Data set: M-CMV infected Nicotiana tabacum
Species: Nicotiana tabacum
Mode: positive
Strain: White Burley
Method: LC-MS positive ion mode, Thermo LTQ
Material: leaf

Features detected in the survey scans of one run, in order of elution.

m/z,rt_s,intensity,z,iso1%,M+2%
621.5,300,1.9e4,-,-,-
296.3,300,1.8e4,-,-,-
623.4,300,1.6e4,-,-,-
469.4,300,1.6e4,-,-,-
668.5,300,1.6e4,-,-,-
308.4,300,1.3e4,-,-,-
639.7,300,1.3e4,-,-,-
769.7,300,1.3e4,-,-,-
885.8,300,1.2e4,-,-,-
637.5,300,1.2e4,-,-,-
817.3,300,1.2e4,-,-,-
609.2,300,1.2e4,-,-,-
795.2,300,1.2e4,-,-,-
544.6,300,1.2e4,-,-,-
235.2,300,2.8e4,-,-,-
634.7,300,1.8e4,-,-,-
465.4,300,1.5e4,-,-,-
183.2,300,6.4e4,-,-,-
992.7,300,3.0e4,-,-,-
882.5,300,2.9e4,-,-,-
464.3,300,2.5e4,-,-,-
232.1,300,2.0e4,-,-,-
737.7,300,1.3e4,-,-,-
578.8,300,1.2e4,-,-,-
988.1,301,3.4e4,-,-,-
675.7,301,3.4e4,-,-,-
322.2,301,3.1e4,-,-,-
457.4,301,3.1e4,-,-,-
998.6,301,2.5e4,-,-,-
273.3,301,1.7e4,-,-,-
485.5,301,1.6e4,-,-,-
628.4,301,1.4e4,-,-,-
526.5,301,1.4e4,-,-,-
666.5,301,1.3e4,-,-,-
815.6,301,4.4e4,1,47,-
266.2,301,2.7e4,-,-,-
992.1,301,2.6e4,-,-,-
681.8,301,1.5e4,-,-,-
324.3,301,1.4e4,-,-,-
622.6,301,1.2e4,-,-,-
